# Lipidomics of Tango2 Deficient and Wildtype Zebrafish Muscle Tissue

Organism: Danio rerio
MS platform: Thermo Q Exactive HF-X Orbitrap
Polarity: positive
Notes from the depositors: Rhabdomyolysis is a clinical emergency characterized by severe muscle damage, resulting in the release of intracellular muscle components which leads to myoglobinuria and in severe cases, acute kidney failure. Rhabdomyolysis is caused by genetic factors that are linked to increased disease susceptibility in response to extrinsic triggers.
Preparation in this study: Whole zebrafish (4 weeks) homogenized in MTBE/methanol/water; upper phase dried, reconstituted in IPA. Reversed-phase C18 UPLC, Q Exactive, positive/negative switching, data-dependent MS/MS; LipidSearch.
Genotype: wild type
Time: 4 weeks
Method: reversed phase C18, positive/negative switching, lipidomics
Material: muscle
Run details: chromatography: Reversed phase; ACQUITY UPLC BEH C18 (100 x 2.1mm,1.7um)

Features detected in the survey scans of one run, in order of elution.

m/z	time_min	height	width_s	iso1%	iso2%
393.0860	3.46	4.0e7	16	17	-
972.4806	3.46	2.8e7	7	92	-
700.3140	3.46	2.6e7	27	42	9
1291.1329	3.46	2.1e7	9	47	-
337.0235	3.46	1.8e7	15	12	-
710.3575	3.46	1.6e7	25	40	13
1915.9128	3.46	1.5e7	8	95	53
1931.8858	3.46	1.4e7	11	135	57
684.3387	3.46	9.8e6	29	45	-
738.4252	3.46	8.1e6	27	-	-
1293.1093	3.46	7.5e6	8	98	-
974.9564	3.46	7.0e6	11	97	-
1278.6125	3.46	6.3e6	9	-	-
977.4374	3.46	6.1e6	9	111	-
469.1183	3.46	5.2e6	17	20	-
969.4500	3.46	5.2e6	7	111	-
1608.7790	3.46	4.7e6	11	225	-
449.1486	3.46	4.6e6	25	35	-
1614.2389	3.46	4.4e6	8	-	-
641.2971	3.46	3.4e6	16	56	-
1614.7412	3.46	3.3e6	5	-	-
1927.4320	3.46	3.0e6	11	88	-
1287.5996	3.46	2.8e6	7	155	-
1311.5607	3.48	1.6e7	25	78	44
682.3634	3.48	1.1e7	25	32	-
696.3819	3.48	9.3e6	25	-	-
695.3588	3.48	9.0e6	25	-	-
1116.6077	3.48	8.3e6	8	65	25
678.3339	3.48	7.5e6	23	34	-
218.8779	3.48	5.9e6	7	-	-
1123.6537	3.48	5.7e6	7	61	-
724.4072	3.48	4.8e6	25	50	-
736.4076	3.48	4.5e6	28	-	-
703.3708	3.48	4.2e6	11	38	-
1296.0875	3.48	4.1e6	9	-	-
1021.5906	3.48	3.7e6	11	52	-
904.5993	3.48	3.5e6	11	55	-
414.3575	3.48	3.3e6	21	38	-
339.2892	3.50	3.6e7	20	23	3
480.3085	3.50	3.0e7	23	30	6
346.3333	3.50	1.1e7	22	26	-
511.3885	3.50	1.0e7	20	37	-
492.3068	3.50	6.7e6	21	26	-
1057.7911	3.50	4.4e6	8	56	-
1038.7474	3.50	2.4e6	4	-	-
1171.7072	3.50	2.2e6	17	-	-
528.3931	3.52	3.9e7	20	-	-
551.3815	3.52	2.0e7	9	27	8
548.3712	3.52	1.3e7	16	31	14
535.4074	3.52	6.3e6	23	37	-
502.2906	3.52	3.8e6	23	-	-
308.2946	3.52	2.3e6	28	-	-
454.2929	3.57	5.3e6	20	27	-
382.2852	3.59	2.9e6	19	26	-
548.3351	3.63	1.4e7	19	32	7
407.3157	3.63	1.3e7	19	28	-
379.2843	3.63	4.1e6	18	30	-
590.3816	3.66	2.2e7	23	34	-
385.2927	3.68	7.0e6	12	24	-
509.3342	3.68	3.5e6	19	-	-
487.3527	3.70	3.5e7	20	26	-
486.3458	3.70	2.4e6	19	-	-
315.3388	3.70	2.2e6	19	32	-
918.5795	3.73	2.6e6	10	52	-
666.4336	3.78	3.2e6	25	38	-
480.3446	3.82	6.4e6	21	28	-
532.3381	3.82	5.0e6	28	35	-
362.3266	3.84	1.5e7	348	21	-
454.3298	3.84	3.1e6	244	-	-
565.2484	3.84	2.4e6	14	34	-
361.2928	3.87	8.8e6	9	25	-
251.0470	3.87	3.6e6	23	-	-
309.3266	3.92	8.0e6	23	24	-
482.3610	3.97	2.7e7	20	27	4
643.2927	4.01	7.7e6	21	36	9
411.3086	4.01	2.9e6	20	30	-
650.4399	4.04	7.4e6	25	36	9
307.3110	4.06	1.8e7	22	21	3
508.3769	4.06	5.5e6	20	29	-
312.3627	4.08	6.6e6	22	22	-
536.3718	4.14	6.2e6	38	33	-
676.4554	4.31	2.6e6	29	-	-
1008.4331	4.33	3.3e6	9	67	25
428.3740	4.36	1.1e7	19	28	-
340.3212	4.43	4.0e6	11	26	-
454.3894	4.43	2.3e6	17	32	-
440.4102	4.45	4.1e7	13	30	5
738.3431	4.48	6.5e6	10	52	17
283.2633	4.48	2.2e6	14	26	-
496.3764	4.50	4.4e6	20	25	-
430.3898	4.50	4.2e6	20	30	-
823.3196	4.52	5.9e6	21	-	-
324.3262	4.57	2.9e6	24	19	-
468.2535	4.59	4.0e6	13	38	-
1230.5378	4.59	3.0e6	13	85	34
733.5182	4.59	2.4e6	7	85	-
711.5055	4.62	2.5e6	10	77	-
689.4927	4.69	3.5e6	8	65	-
1286.6554	4.71	5.0e7	8	83	39
1148.6108	4.71	1.4e7	11	78	33
821.3440	4.71	9.3e6	20	65	-
546.3533	4.71	8.0e6	20	31	5
801.2466	4.71	6.9e6	20	51	24
506.3607	4.71	4.5e6	20	37	-
864.4111	4.71	4.3e6	20	69	12
779.2856	4.71	3.8e6	13	-	-
667.4794	4.71	3.3e6	8	69	-
530.3799	4.71	3.1e6	20	27	-
850.3957	4.71	2.6e6	20	66	-
859.3593	4.71	2.5e6	20	48	-
845.3426	4.71	2.5e6	20	57	-
487.2799	4.71	2.3e6	20	27	-
1308.6372	4.71	2.2e6	18	83	41
763.2906	4.73	1.4e7	20	59	17
785.2726	4.73	6.0e6	10	57	15
836.3430	4.73	4.3e6	21	56	29
719.3005	4.73	3.7e6	20	51	-
990.4779	4.73	3.4e6	11	52	20
1399.5900	4.73	3.3e6	10	81	48
824.3230	4.73	3.0e6	21	33	-
637.3415	4.76	1.2e7	20	42	8
677.5506	4.76	1.2e7	10	54	14
659.5400	4.76	8.9e6	10	46	12
810.5564	4.76	4.7e6	10	50	14
730.5988	4.76	4.7e6	10	45	14
1312.6713	4.76	3.6e6	20	76	44
550.3871	4.78	2.5e7	21	32	6
645.4663	4.78	3.3e6	8	62	-
250.1779	4.80	5.6e6	18	16	-
209.1538	4.80	4.2e6	18	13	-
406.2930	4.80	3.4e6	18	30	-
424.2824	4.80	3.4e6	20	27	-
346.3294	4.80	2.2e6	17	25	-
228.1960	4.83	2.1e7	18	14	-
234.2041	4.83	1.7e7	17	14	-
250.1990	4.83	6.4e6	18	17	-
408.3086	4.83	5.8e6	18	25	-
210.1854	4.83	5.8e6	18	14	-
226.1803	4.83	5.1e6	17	15	-
771.6464	4.83	5.0e6	10	48	15
227.2119	4.83	4.3e6	18	13	-
362.3040	4.83	4.1e6	35	-	-
266.1728	4.83	3.9e6	18	19	-
211.1694	4.83	3.5e6	18	15	-
777.6546	4.83	2.8e6	15	48	-
459.2660	4.83	2.7e6	17	33	-
204.1937	4.83	2.3e6	35	-	-
271.2269	4.85	2.7e6	17	18	-
363.3084	4.92	9.7e6	13	21	-
659.2882	4.92	3.6e6	8	35	-
738.3431	4.92	2.9e6	20	51	16
482.3245	4.94	1.3e7	18	25	5
341.3052	4.94	4.6e6	17	23	-
411.3371	4.94	2.9e6	18	28	-
1140.8210	4.94	2.3e6	10	56	27
425.3264	4.99	2.3e7	16	27	4
431.3348	4.99	5.5e6	16	26	-
447.3086	4.99	2.7e6	14	24	-
1096.7946	4.99	2.3e6	10	73	25
333.2789	4.99	2.2e6	17	25	-
653.3372	5.01	1.2e7	20	39	9
370.3524	5.06	7.9e6	15	-	-
1052.7682	5.06	2.2e6	10	61	-
1008.7421	5.11	2.2e6	13	53	24
771.6466	5.16	5.2e6	16	50	13
244.1910	5.16	4.6e6	17	15	-
777.6549	5.16	2.7e6	16	50	-
568.4282	5.18	1.1e7	11	43	10
751.4106	5.18	2.5e6	25	-	-
476.3654	5.18	2.5e6	10	30	-
334.3107	5.33	6.2e6	18	23	-
317.2842	5.35	3.0e6	19	27	-
384.3259	5.35	2.6e6	63	32	-
665.5986	5.38	8.2e6	71	50	14
701.6196	5.38	7.2e6	71	52	18
510.3926	5.40	8.3e6	16	29	-
645.6298	5.40	2.9e6	67	50	14
340.3941	5.42	9.7e6	17	25	3
681.6508	5.42	4.6e6	66	43	11
538.3876	5.45	3.9e6	17	31	-
466.3298	5.52	2.4e6	16	27	-
679.5668	5.55	4.6e6	9	50	-
661.5563	5.55	3.6e6	10	47	10
324.2073	5.57	5.5e6	12	19	-
565.3653	5.57	2.9e6	16	30	-
1262.5278	5.62	3.7e6	7	84	42
456.4051	5.74	3.0e6	16	30	-
791.5610	5.74	2.6e6	7	80	-
769.5481	5.79	2.4e6	9	88	-
747.5348	5.84	2.7e6	7	83	-
898.5967	5.86	1.1e7	13	55	20
725.5217	5.86	3.6e6	7	70	-
992.4380	5.91	2.3e7	9	71	26
703.5086	5.93	3.5e6	7	68	-
323.3135	5.93	3.0e6	10	22	-
703.6314	5.98	4.0e6	20	40	-
746.4762	5.98	3.8e6	16	50	13
681.4951	5.98	3.8e6	7	62	-
468.4417	6.01	3.7e7	11	32	5
723.5923	6.01	9.6e6	31	44	13
637.3060	6.01	7.8e6	29	37	-
368.3526	6.01	3.4e6	11	26	-
872.5813	6.01	3.4e6	27	53	-
659.4822	6.03	3.8e6	9	66	-
1300.9310	6.03	2.5e6	9	70	31
423.3448	6.03	2.5e6	14	-	-
407.3710	6.03	2.2e6	14	27	-
854.5924	6.05	2.7e6	19	46	-
316.3189	6.08	5.8e6	13	23	-
932.6018	6.08	4.6e6	17	53	15
637.4691	6.08	3.0e6	9	67	-
310.3106	6.10	1.1e7	14	23	-
724.5912	6.10	4.4e6	20	26	-
1256.9052	6.10	2.9e6	9	57	25
351.2896	6.12	2.0e7	13	24	3
552.4030	6.12	1.0e7	16	32	6
722.4749	6.12	3.3e6	11	47	-
1212.8783	6.12	3.2e6	8	65	29
578.4185	6.12	3.1e6	17	35	-
848.5809	6.12	2.9e6	38	54	-
874.5952	6.12	2.6e6	21	51	14
615.4559	6.15	2.9e6	10	59	-
391.2845	6.15	2.9e6	16	32	-
413.2665	6.17	3.6e6	16	24	-
547.3345	6.17	3.2e6	21	35	-
593.4425	6.19	2.7e6	8	59	-
1168.8525	6.22	3.2e6	10	62	22
665.5987	6.24	1.0e7	93	-	-
743.2775	6.27	1.2e7	13	53	19
1124.8260	6.27	3.5e6	8	68	20
778.3746	6.27	3.1e6	13	55	-
727.3034	6.29	1.6e7	15	51	14
1040.6411	6.29	6.0e6	10	87	35
329.1902	6.29	5.5e6	15	24	-
711.3298	6.29	5.0e6	13	46	13
627.2746	6.29	4.6e6	17	42	11
749.3590	6.29	2.2e6	15	48	17
1426.6635	6.29	2.1e6	8	82	56
319.2997	6.31	1.2e7	14	24	-
655.5664	6.31	9.9e6	8	52	13
701.6196	6.31	9.6e6	133	49	-
342.3344	6.31	7.5e6	13	25	-
637.5560	6.31	7.3e6	8	45	11
681.6506	6.31	5.6e6	95	45	-
1080.7990	6.31	4.1e6	8	58	24
788.5731	6.31	3.5e6	8	40	-
708.6128	6.31	2.4e6	8	45	-
336.3262	6.34	2.2e7	14	28	2
850.5960	6.34	5.0e6	22	56	13
568.4283	6.34	4.4e6	15	-	-
645.6298	6.36	4.2e6	93	-	-
663.5714	6.38	1.2e7	11	49	-
814.5887	6.38	5.6e6	10	58	20
734.6297	6.38	5.4e6	11	45	17
365.3240	6.38	4.5e6	12	28	-
1036.7730	6.38	4.4e6	11	58	-
681.5819	6.40	1.7e7	11	51	8
739.5841	6.40	3.6e6	10	48	-
992.7442	6.45	5.8e6	17	69	24
569.4326	6.45	2.8e6	15	27	-
992.4377	6.47	4.6e6	17	89	38
1188.8814	6.50	2.2e6	12	-	-
948.7198	6.52	4.3e6	15	50	-
549.4097	6.54	1.3e7	15	38	-
1187.8785	6.54	2.5e6	12	98	-
547.3937	6.56	5.3e7	14	42	-
587.3861	6.56	2.8e7	14	46	9
413.2838	6.56	1.2e7	14	31	-
349.2527	6.56	9.6e6	14	30	-
215.1431	6.56	8.5e6	14	18	-
335.2368	6.56	6.8e6	14	28	-
209.1326	6.56	6.7e6	14	18	-
217.1588	6.56	6.0e6	14	15	-
295.2056	6.56	6.0e6	14	22	-
265.1952	6.56	5.4e6	14	27	-
271.2056	6.56	4.8e6	14	23	-
281.1900	6.56	4.4e6	12	-	-
345.2576	6.56	4.0e6	14	35	-
202.0778	6.56	3.3e6	14	-	-
307.2056	6.56	3.2e6	14	25	-
455.3312	6.56	2.9e6	15	36	-
293.1900	6.56	2.9e6	12	-	-
367.2632	6.56	2.7e6	11	-	-
206.1092	6.56	2.6e6	14	-	-
205.1014	6.56	2.5e6	14	-	-
215.0857	6.56	2.4e6	14	-	-
255.1743	6.56	2.3e6	14	-	-
233.1326	6.56	2.3e6	14	-	-
261.1639	6.56	2.2e6	14	-	-
203.1432	6.59	4.0e7	14	16	-
564.3965	6.59	3.5e7	14	-	-
473.3415	6.59	3.2e7	12	36	6
485.3415	6.59	1.5e7	14	44	8
361.2526	6.59	1.4e7	14	32	-
459.3257	6.59	1.4e7	14	33	7
427.2997	6.59	1.1e7	14	34	-
283.2057	6.59	1.0e7	14	24	-
269.1900	6.59	9.7e6	14	20	-
571.4121	6.59	8.8e6	15	38	9
211.1482	6.59	8.1e6	14	15	-
347.2369	6.59	6.0e6	14	27	-
1151.7846	6.59	5.4e6	8	76	38
904.6944	6.59	4.8e6	14	55	-
603.3597	6.59	4.8e6	10	42	-
257.1900	6.59	4.4e6	14	21	-
207.1169	6.59	4.1e6	14	-	-
221.1326	6.59	4.0e6	14	-	-
419.2945	6.59	3.8e6	14	37	-
472.3333	6.59	3.4e6	14	-	-
225.1638	6.59	3.4e6	14	-	-
1516.6231	6.59	3.3e6	7	81	52
373.2525	6.59	3.2e6	14	-	-
223.1482	6.59	3.0e6	15	-	-
374.2601	6.59	2.9e6	14	-	-
213.1275	6.59	2.9e6	12	-	-
884.6012	6.59	2.7e6	16	45	-
375.2685	6.59	2.4e6	12	-	-
329.2264	6.59	2.2e6	12	-	-
441.3156	6.59	2.1e6	12	36	-
277.1953	6.59	2.1e6	14	-	-
973.3958	6.61	2.9e6	12	68	-
1216.8986	6.61	2.3e6	12	137	-
663.6401	6.61	2.1e6	87	-	-
1039.3673	6.63	9.3e6	17	69	30
1055.3436	6.63	5.2e6	11	77	35
1017.3851	6.63	5.0e6	14	67	28
226.1356	6.63	3.8e6	459	-	-
748.4916	6.66	1.7e7	15	51	11
340.3211	6.66	1.6e7	10	24	-
283.2633	6.66	5.5e6	11	22	-
860.6679	6.66	3.8e6	14	49	-
1090.4377	6.66	3.1e6	11	75	28
1061.4235	6.66	2.5e6	10	71	-
1076.4388	6.68	3.1e6	11	63	23
816.6411	6.75	2.9e6	15	49	-
774.5077	6.80	5.7e7	13	49	13
1275.4431	6.82	2.4e6	27	89	-
772.6154	6.82	2.3e6	16	43	-
816.5835	6.89	2.4e6	16	52	-
762.5077	6.92	4.0e6	15	47	13
728.5889	6.92	2.2e6	14	44	-
1246.5331	6.97	6.5e6	13	89	43
750.5077	7.06	2.9e7	16	46	13
826.5959	7.06	3.1e6	19	51	15
327.2532	7.09	4.6e6	12	19	-
484.4364	7.09	2.5e6	12	40	-
852.6120	7.16	6.2e6	17	-	-
1030.7057	7.16	2.4e6	17	61	26
564.3963	7.23	2.0e7	22	-	-
822.5053	7.23	3.9e6	10	44	26
441.2979	7.25	8.0e6	26	27	-
860.6018	7.25	2.4e6	14	50	-
724.4918	7.28	7.4e6	15	43	-
419.3157	7.28	5.3e6	32	27	-
823.6045	7.30	5.3e7	9	52	14
867.5169	7.30	9.1e6	9	49	-
886.6177	7.30	5.7e6	12	45	20
889.4989	7.30	4.5e6	12	60	-
784.5260	7.30	4.0e6	12	57	-
412.3057	7.30	3.5e6	14	51	-
798.5645	7.30	2.4e6	21	-	-
619.4714	7.30	2.3e6	9	37	-
385.2737	7.32	3.2e7	8	31	5
884.5443	7.32	8.8e6	8	62	14
218.8636	7.32	3.9e6	11	-	-
816.6052	7.32	3.4e6	8	53	-
849.5046	7.32	2.5e6	9	-	-
683.5971	7.34	1.2e7	8	45	-
665.5973	7.34	9.0e6	80	-	-
788.5221	7.34	8.3e6	20	48	17
736.6460	7.34	2.5e6	8	54	-
1643.0324	7.34	2.2e6	5	73	52
385.3767	7.36	3.7e6	12	-	-
343.3489	7.39	4.2e7	12	-	-
697.6586	7.39	2.8e6	8	-	-
1019.0209	7.39	2.7e6	8	71	-
678.5336	7.39	2.4e6	11	-	-
303.3045	7.41	5.5e7	11	25	4
282.2791	7.41	2.1e7	12	21	-
268.2634	7.41	2.0e7	12	19	-
1552.0396	7.41	1.8e7	8	125	59
798.5041	7.41	1.7e7	13	52	-
296.2946	7.41	1.7e7	12	17	-
240.2321	7.41	1.5e7	13	18	-
254.2478	7.41	1.4e7	12	16	-
226.2165	7.41	9.8e6	11	19	-
212.2009	7.41	9.5e6	11	11	-
782.5310	7.41	7.5e6	13	46	-
296.3312	7.41	5.6e6	12	19	-
680.6838	7.41	4.7e6	11	-	-
320.3313	7.41	3.8e6	12	-	-
1734.9326	7.41	2.9e6	9	151	67
814.4799	7.41	2.9e6	12	53	-
265.2525	7.41	2.5e6	11	-	-
251.2367	7.41	2.4e6	11	-	-
810.5640	7.41	2.3e6	16	53	-
547.3935	7.43	1.1e7	15	41	-
312.3260	7.43	1.0e7	12	25	-
708.4960	7.43	6.4e6	11	32	-
473.3412	7.43	6.1e6	13	41	-
